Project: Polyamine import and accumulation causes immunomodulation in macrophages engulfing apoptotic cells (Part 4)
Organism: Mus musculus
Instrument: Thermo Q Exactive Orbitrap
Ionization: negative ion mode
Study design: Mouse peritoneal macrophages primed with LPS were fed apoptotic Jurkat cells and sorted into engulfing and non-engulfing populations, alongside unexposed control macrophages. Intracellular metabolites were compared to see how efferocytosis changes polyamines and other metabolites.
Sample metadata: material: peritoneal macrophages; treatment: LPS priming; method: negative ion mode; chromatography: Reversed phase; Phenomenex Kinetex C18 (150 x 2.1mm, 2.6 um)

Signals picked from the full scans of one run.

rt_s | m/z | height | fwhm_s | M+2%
235 | 82.953 | 3.9e4 | 12 | -
235 | 147.055 | 2.9e4 | 20 | -
235 | 177.040 | 2.6e4 | 6 | -
235 | 102.029 | 2.2e4 | 26 | -
235 | 201.077 | 2.1e4 | 21 | -
235 | 191.093 | 2.0e4 | 21 | -
235 | 228.088 | 1.8e4 | 17 | -
235 | 119.047 | 1.7e4 | 16 | -
235 | 163.025 | 1.6e4 | 2 | -
235 | 136.885 | 1.2e4 | 2 | -
236 | 106.047 | 4.1e4 | 24 | -
236 | 203.056 | 1.8e4 | 20 | -
236 | 187.097 | 1.6e4 | 5 | -
236 | 194.914 | 1.2e4 | 5 | -
236 | 225.089 | 2.0e4 | 9 | -
236 | 106.043 | 3.4e4 | 9 | -
236 | 156.004 | 2.2e4 | 21 | -
237 | 185.117 | 1.1e4 | 2 | -
237 | 174.946 | 1.0e5 | 28 | -
237 | 134.889 | 3.9e4 | 10 | -
237 | 216.088 | 2.5e4 | 18 | -
237 | 191.019 | 2.1e4 | 16 | -
237 | 115.002 | 1.6e4 | 15 | -
238 | 92.032 | 1.1e5 | 24 | -
238 | 151.060 | 8.3e4 | 26 | -
238 | 214.858 | 3.9e4 | 15 | -
238 | 143.035 | 2.8e4 | 21 | -
238 | 117.986 | 2.1e4 | 13 | -
238 | 212.093 | 2.0e4 | 18 | -
238 | 182.988 | 1.8e4 | 7 | -
238 | 158.125 | 1.1e4 | 2 | -
238 | 192.910 | 7.8e4 | 21 | -
238 | 125.899 | 3.2e4 | 5 | -
238 | 124.003 | 3.0e4 | 28 | -
238 | 176.082 | 1.9e4 | 16 | -
238 | 93.021 | 1.9e4 | 11 | -
238 | 66.010 | 1.4e4 | 5 | -
238 | 200.858 | 1.4e4 | 15 | -
239 | 292.836 | 2.9e4 | 12 | -
239 | 389.309 | 2.4e4 | 11 | -
239 | 77.013 | 1.8e4 | 22 | -
239 | 219.088 | 1.7e4 | 14 | -
239 | 149.082 | 1.3e4 | 3 | -
239 | 269.212 | 1.5e4 | 8 | -
239 | 134.054 | 1.3e4 | 2 | -
240 | 110.043 | 1.4e5 | 29 | -
240 | 111.055 | 9.3e4 | 29 | -
240 | 217.853 | 9.2e4 | 15 | -
240 | 149.034 | 2.6e4 | 21 | -
240 | 174.066 | 2.5e4 | 23 | -
240 | 194.056 | 1.5e4 | 15 | -
240 | 111.030 | 1.3e4 | 3 | -
240 | 132.038 | 1.2e4 | 5 | -
240 | 157.061 | 6.2e4 | 29 | -
240 | 153.066 | 3.4e4 | 24 | -
240 | 242.872 | 1.5e4 | 4 | -
241 | 117.044 | 5.7e4 | 24 | -
241 | 108.008 | 2.1e4 | 25 | -
241 | 100.990 | 1.5e4 | 18 | -
241 | 168.077 | 1.8e4 | 16 | -
241 | 141.984 | 1.7e4 | 20 | -
241 | 160.953 | 1.4e4 | 7 | -
241 | 158.955 | 1.4e4 | 6 | -
241 | 172.050 | 1.4e4 | 8 | -
241 | 239.871 | 1.2e4 | 4 | -
241 | 170.045 | 1.2e4 | 3 | -
241 | 103.010 | 1.1e4 | 2 | -
241 | 90.026 | 9.8e3 | 2 | -
241 | 117.002 | 1.3e5 | 34 | -
241 | 141.066 | 3.3e4 | 28 | -
241 | 218.851 | 2.2e4 | 15 | -
241 | 83.026 | 2.0e4 | 2 | -
241 | 142.974 | 1.8e4 | 21 | -
241 | 130.956 | 1.6e4 | 21 | -
242 | 98.043 | 5.5e4 | 31 | -
242 | 126.066 | 2.5e4 | 17 | -
242 | 151.069 | 1.7e4 | 20 | -
242 | 140.070 | 1.2e4 | 2 | -
242 | 151.050 | 7.3e4 | 32 | -
242 | 96.044 | 3.3e4 | 22 | -
242 | 167.056 | 1.9e4 | 17 | -
242 | 337.796 | 1.6e4 | 13 | -
242 | 118.028 | 1.3e4 | 23 | -
242 | 151.025 | 1.0e4 | 3 | -
243 | 135.055 | 7.6e4 | 25 | -
243 | 116.923 | 5.4e4 | 26 | -
243 | 123.038 | 2.9e4 | 27 | -
243 | 153.029 | 2.7e4 | 14 | -
243 | 111.038 | 2.0e4 | 22 | -
243 | 196.909 | 1.8e4 | 8 | -
243 | 165.066 | 1.4e4 | 8 | -
243 | 334.797 | 1.4e4 | 3 | -
243 | 210.078 | 1.3e4 | 5 | -
243 | 203.093 | 1.3e4 | 3 | -
243 | 235.100 | 1.2e4 | 7 | -
243 | 167.045 | 2.2e4 | 18 | -
243 | 340.795 | 2.1e4 | 23 | -
244 | 85.039 | 2.7e4 | 19 | -
244 | 137.054 | 2.3e4 | 25 | -
244 | 100.932 | 2.3e4 | 21 | -
244 | 157.024 | 1.3e4 | 11 | -
244 | 134.054 | 1.1e4 | 4 | -
244 | 140.045 | 1.1e5 | 24 | -
244 | 164.045 | 8.9e4 | 25 | -
244 | 108.044 | 5.1e4 | 23 | -
244 | 193.072 | 4.0e4 | 26 | -
244 | 144.922 | 2.8e4 | 23 | -
244 | 149.054 | 2.2e4 | 18 | -
244 | 125.899 | 1.7e4 | 2 | -
244 | 151.014 | 1.1e4 | 9 | -
244 | 346.055 | 1.1e4 | 2 | -
244 | 108.027 | 1.9e4 | 24 | -
244 | 242.872 | 1.6e4 | 9 | -
245 | 94.028 | 5.3e4 | 29 | -
245 | 232.978 | 2.5e4 | 29 | -
245 | 162.030 | 2.4e4 | 25 | -
245 | 219.175 | 1.2e4 | 7 | -
245 | 102.063 | 1.1e4 | 4 | -
245 | 182.056 | 2.2e4 | 29 | -
245 | 338.795 | 2.0e4 | 16 | -
245 | 142.061 | 1.8e4 | 21 | -
245 | 181.072 | 1.3e4 | 18 | -
245 | 164.065 | 1.2e4 | 8 | -
246 | 166.061 | 6.0e4 | 25 | -
246 | 190.964 | 2.7e4 | 17 | -
246 | 93.020 | 1.4e4 | 2 | -
246 | 196.072 | 1.2e4 | 12 | -
246 | 98.034 | 7.0e4 | 26 | -
246 | 129.066 | 1.2e4 | 8 | -
246 | 232.083 | 1.1e4 | 3 | -
246 | 125.071 | 1.7e4 | 13 | -
246 | 112.022 | 1.1e4 | 4 | -
247 | 217.072 | 9.8e3 | 4 | -
247 | 122.043 | 1.6e4 | 7 | -
247 | 94.982 | 1.3e4 | 5 | -
247 | 133.922 | 1.2e4 | 6 | -
247 | 124.998 | 9.7e3 | 11 | -
247 | 96.976 | 4.8e4 | 46 | -
247 | 161.912 | 2.5e4 | 20 | -
247 | 239.871 | 1.4e4 | 12 | -
247 | 110.036 | 1.4e4 | 11 | -
247 | 159.084 | 1.1e4 | 2 | -
247 | 103.017 | 1.1e4 | 8 | -
247 | 97.011 | 8.9e3 | 11 | -
248 | 104.034 | 1.3e4 | 22 | -
248 | 143.053 | 1.1e4 | 18 | -
248 | 346.055 | 1.0e4 | 6 | -
248 | 174.077 | 1.0e4 | 3 | -
248 | 183.076 | 1.0e4 | 6 | -
249 | 102.026 | 1.1e4 | 12 | -
249 | 209.067 | 9.9e3 | 4 | -
249 | 138.018 | 2.6e4 | 38 | -
249 | 180.040 | 1.5e4 | 22 | -
249 | 112.988 | 1.1e4 | 4 | -
249 | 117.033 | 1.1e4 | 8 | -
249 | 94.982 | 1.1e4 | 3 | -
249 | 166.025 | 1.1e4 | 5 | -
249 | 174.985 | 8.8e3 | 6 | -
249 | 157.005 | 8.6e3 | 6 | -
249 | 135.970 | 1.2e4 | 26 | -
249 | 109.022 | 1.2e4 | 20 | -
249 | 103.017 | 1.1e4 | 4 | -
249 | 269.861 | 8.7e3 | 3 | -
250 | 236.870 | 1.4e4 | 9 | -
250 | 114.006 | 9.6e3 | 4 | -
250 | 272.860 | 1.4e4 | 6 | -
250 | 111.027 | 8.4e3 | 4 | -
251 | 232.924 | 1.2e4 | 4 | -
251 | 70.011 | 9.9e3 | 10 | -
251 | 100.998 | 3.0e4 | 8 | -
251 | 102.063 | 1.1e4 | 3 | -
251 | 131.045 | 1.3e4 | 9 | -
251 | 178.993 | 9.8e3 | 10 | -
252 | 218.963 | 1.1e4 | 12 | -
252 | 93.000 | 1.1e4 | 6 | -
252 | 151.014 | 8.8e3 | 4 | -
253 | 93.995 | 9.8e3 | 5 | -
254 | 80.000 | 1.1e4 | 10 | -
254 | 227.201 | 8.2e3 | 6 | -
254 | 96.031 | 8.0e3 | 3 | -
254 | 131.035 | 2.4e4 | 5 | -
254 | 131.045 | 1.3e4 | 6 | -
254 | 103.017 | 9.7e3 | 9 | -
254 | 214.939 | 9.5e3 | 3 | -
255 | 124.002 | 1.9e4 | 3 | -
255 | 83.027 | 7.8e3 | 2 | -
256 | 159.084 | 9.5e3 | 7 | -
256 | 234.981 | 1.4e4 | 14 | -
256 | 154.935 | 9.4e3 | 12 | -
256 | 164.956 | 4.8e4 | 26 | -
256 | 116.971 | 2.7e4 | 18 | -
256 | 154.927 | 1.5e4 | 27 | -
256 | 244.970 | 1.4e4 | 18 | -
256 | 246.981 | 1.1e4 | 9 | -
256 | 102.063 | 8.6e3 | 2 | -
257 | 185.045 | 1.2e4 | 43 | -
257 | 109.984 | 9.8e3 | 16 | -
257 | 270.942 | 9.7e3 | 3 | -
257 | 178.972 | 2.4e4 | 25 | -
258 | 272.958 | 6.8e3 | 3 | -
258 | 218.949 | 6.5e4 | 15 | -
258 | 116.932 | 3.8e4 | 13 | -
258 | 181.008 | 3.1e4 | 14 | -
258 | 194.988 | 3.0e4 | 18 | -
258 | 258.942 | 1.4e4 | 8 | -
258 | 126.995 | 1.1e4 | 17 | -
258 | 200.944 | 1.1e4 | 41 | -
258 | 276.991 | 1.1e4 | 7 | -
258 | 286.937 | 1.1e4 | 12 | -
258 | 141.010 | 1.1e4 | 16 | -
258 | 118.968 | 1.1e4 | 9 | -
258 | 146.960 | 9.8e3 | 7 | -
258 | 300.952 | 9.1e3 | 6 | -
258 | 198.931 | 8.7e3 | 4 | -
258 | 244.874 | 7.5e3 | 3 | -
259 | 232.965 | 3.5e4 | 11 | -
259 | 204.970 | 2.9e4 | 16 | -
259 | 180.972 | 2.3e4 | 13 | -
259 | 220.965 | 1.7e4 | 6 | -
259 | 248.960 | 1.4e4 | 6 | -
259 | 127.005 | 7.5e3 | 4 | -
259 | 209.003 | 2.4e4 | 11 | -
259 | 104.952 | 1.7e4 | 22 | -
259 | 262.976 | 1.5e4 | 11 | -
259 | 159.101 | 1.0e4 | 5 | -
259 | 200.954 | 9.2e3 | 3 | -
259 | 200.910 | 6.2e3 | 3 | -
259 | 223.019 | 1.6e4 | 11 | -
259 | 164.977 | 1.1e4 | 24 | -
259 | 154.995 | 9.2e3 | 5 | -
259 | 426.021 | 8.5e3 | 4 | -
259 | 123.044 | 8.3e3 | 4 | -
259 | 156.055 | 7.6e3 | 4 | -
261 | 103.017 | 1.0e4 | 13 | -
261 | 256.926 | 1.0e4 | 12 | -
261 | 136.961 | 9.8e3 | 9 | -
261 | 177.040 | 8.0e3 | 10 | -
261 | 80.000 | 8.3e3 | 31 | -
261 | 142.948 | 7.6e3 | 3 | -
261 | 112.022 | 6.8e3 | 3 | -
261 | 96.031 | 6.6e3 | 3 | -
262 | 134.895 | 1.3e4 | 3 | -
262 | 128.958 | 1.2e4 | 11 | -
262 | 111.026 | 1.1e4 | 25 | -
262 | 256.902 | 8.0e3 | 11 | -
262 | 201.039 | 1.4e4 | 31 | -
262 | 139.039 | 9.4e3 | 10 | -
262 | 174.933 | 7.5e3 | 4 | -
263 | 93.033 | 1.2e4 | 35 | -
263 | 273.883 | 8.4e3 | 4 | -
264 | 139.002 | 1.2e4 | 31 | -
264 | 90.026 | 6.8e3 | 4 | -
265 | 196.894 | 9.8e3 | 16 | -
265 | 159.101 | 7.1e3 | 3 | -
265 | 125.042 | 1.4e4 | 14 | -
265 | 112.988 | 1.3e4 | 3 | -
265 | 103.017 | 1.1e4 | 14 | -
265 | 218.963 | 9.4e3 | 6 | -
265 | 214.939 | 9.2e3 | 29 | -
265 | 127.005 | 7.5e3 | 3 | -
265 | 86.026 | 6.7e3 | 3 | -
266 | 100.990 | 1.0e4 | 23 | -
266 | 227.201 | 6.7e3 | 3 | -
266 | 155.106 | 7.8e3 | 25 | -
267 | 125.059 | 8.6e3 | 7 | -
267 | 97.011 | 8.1e3 | 9 | -
268 | 136.961 | 9.1e3 | 17 | -
268 | 144.073 | 7.4e3 | 3 | -
268 | 158.955 | 8.7e3 | 3 | -
268 | 123.030 | 7.2e3 | 12 | -
268 | 200.910 | 6.3e3 | 7 | -
269 | 160.953 | 8.8e3 | 2 | -
269 | 130.956 | 7.9e3 | 3 | -
269 | 124.003 | 1.9e4 | 35 | -
269 | 212.910 | 1.2e4 | 21 | -
269 | 154.935 | 9.6e3 | 12 | -
269 | 247.082 | 7.5e3 | 6 | -
269 | 123.044 | 7.1e3 | 17 | -
269 | 174.933 | 6.7e3 | 6 | -
269 | 148.039 | 9.4e3 | 19 | -
269 | 426.021 | 8.0e3 | 6 | -
269 | 174.985 | 7.1e3 | 2 | -
269 | 96.031 | 6.8e3 | 2 | -
269 | 109.043 | 6.0e3 | 8 | -
271 | 93.044 | 6.8e3 | 5 | -
271 | 154.974 | 7.0e3 | 6 | -
272 | 158.943 | 8.9e3 | 25 | -
272 | 142.040 | 8.6e3 | 22 | -
272 | 201.905 | 7.5e3 | 4 | -
273 | 158.955 | 8.9e3 | 9 | -
273 | 117.931 | 6.7e3 | 3 | -
273 | 86.026 | 5.8e3 | 3 | -
274 | 184.097 | 6.7e3 | 6 | -
274 | 88.998 | 6.5e3 | 11 | -
274 | 186.938 | 5.6e3 | 3 | -
274 | 218.963 | 7.1e3 | 14 | -
274 | 135.066 | 5.9e3 | 4 | -
275 | 191.056 | 8.5e3 | 11 | -
275 | 200.910 | 7.3e3 | 9 | -
275 | 149.023 | 7.2e3 | 8 | -
275 | 130.956 | 6.9e3 | 9 | -
276 | 78.984 | 7.6e3 | 19 | -
276 | 111.038 | 7.5e3 | 4 | -
276 | 144.073 | 6.8e3 | 5 | -
276 | 154.989 | 6.7e3 | 4 | -
276 | 426.021 | 6.1e3 | 3 | -
277 | 116.932 | 2.6e4 | 10 | -
277 | 135.970 | 9.3e3 | 18 | -
277 | 109.022 | 7.8e3 | 13 | -
277 | 90.026 | 8.0e3 | 13 | -
277 | 129.004 | 6.7e3 | 7 | -
277 | 103.017 | 9.9e3 | 12 | -
277 | 184.076 | 7.6e3 | 5 | -
277 | 116.985 | 7.1e3 | 5 | -
278 | 152.082 | 8.7e3 | 5 | -
278 | 154.974 | 7.2e3 | 2 | -
278 | 109.043 | 6.7e3 | 18 | -
278 | 153.021 | 6.5e3 | 3 | -
278 | 96.976 | 3.5e4 | 18 | -
278 | 190.964 | 1.0e4 | 27 | -
278 | 136.968 | 6.4e3 | 3 | -
279 | 116.923 | 3.2e4 | 35 | -
279 | 138.018 | 2.8e4 | 17 | -
279 | 112.022 | 7.4e3 | 5 | -
279 | 121.059 | 6.1e3 | 5 | -
280 | 150.997 | 6.8e3 | 5 | -
280 | 109.035 | 6.5e3 | 3 | -
280 | 157.920 | 5.9e3 | 4 | -
280 | 167.056 | 5.7e3 | 2 | -
280 | 138.018 | 2.4e4 | 11 | -
280 | 123.030 | 8.5e3 | 19 | -
280 | 262.976 | 6.8e3 | 6 | -
282 | 177.077 | 7.9e3 | 17 | -
282 | 426.021 | 7.7e3 | 3 | -
282 | 109.984 | 7.3e3 | 10 | -
282 | 177.040 | 7.3e3 | 10 | -
282 | 174.933 | 6.6e3 | 7 | -
282 | 112.988 | 1.0e4 | 2 | -
282 | 135.066 | 7.3e3 | 12 | -
282 | 152.082 | 5.9e3 | 3 | -
283 | 116.932 | 2.6e4 | 12 | -
283 | 103.017 | 1.2e4 | 17 | -
283 | 94.982 | 9.0e3 | 8 | -
283 | 227.201 | 8.2e3 | 17 | -
283 | 201.905 | 7.8e3 | 17 | -
283 | 258.942 | 5.9e3 | 5 | -
283 | 174.985 | 7.3e3 | 5 | -
284 | 118.898 | 6.2e3 | 8 | -
285 | 105.029 | 6.2e3 | 4 | -
285 | 126.995 | 5.5e3 | 5 | -
286 | 142.982 | 7.4e3 | 18 | -
286 | 149.023 | 6.5e3 | 3 | -
286 | 176.034 | 5.3e3 | 5 | -
286 | 147.030 | 5.6e3 | 4 | -
287 | 112.988 | 8.7e3 | 4 | -
287 | 170.045 | 7.2e3 | 8 | -
287 | 66.016 | 6.5e3 | 4 | -
287 | 213.185 | 6.3e3 | 7 | -
287 | 244.874 | 6.1e3 | 4 | -
287 | 173.117 | 5.9e3 | 9 | -
287 | 155.081 | 6.3e3 | 4 | -
287 | 154.974 | 6.1e3 | 8 | -
287 | 111.038 | 6.8e3 | 15 | -
288 | 154.995 | 8.9e3 | 6 | -
288 | 100.990 | 8.0e3 | 14 | -
288 | 90.026 | 7.3e3 | 7 | -
288 | 160.953 | 7.1e3 | 5 | -
289 | 107.037 | 6.4e3 | 3 | -
289 | 136.961 | 6.9e3 | 14 | -
290 | 258.942 | 6.5e3 | 4 | -
290 | 150.997 | 6.5e3 | 4 | -
290 | 117.931 | 6.1e3 | 4 | -
291 | 154.086 | 5.3e3 | 5 | -
291 | 130.956 | 8.4e3 | 12 | -
291 | 136.897 | 6.5e3 | 4 | -
291 | 138.018 | 2.3e4 | 5 | -
292 | 148.039 | 7.0e3 | 9 | -
292 | 142.012 | 6.0e3 | 3 | -
292 | 134.071 | 7.7e3 | 3 | -
292 | 244.874 | 6.3e3 | 6 | -
292 | 248.960 | 5.7e3 | 11 | -
293 | 184.967 | 7.6e3 | 7 | -
293 | 153.946 | 7.0e3 | 5 | -
293 | 133.981 | 6.1e3 | 6 | -
293 | 154.974 | 5.9e3 | 4 | -
293 | 155.106 | 6.0e3 | 4 | -
294 | 213.185 | 6.1e3 | 4 | -
294 | 68.997 | 6.0e3 | 8 | -
295 | 186.076 | 7.7e3 | 9 | -
295 | 167.056 | 6.7e3 | 14 | -
295 | 220.965 | 7.4e3 | 5 | -
295 | 109.035 | 6.4e3 | 5 | -
297 | 161.011 | 5.6e3 | 5 | -
298 | 170.045 | 6.3e3 | 8 | -
298 | 157.920 | 6.8e3 | 4 | -
299 | 155.081 | 5.2e3 | 3 | -
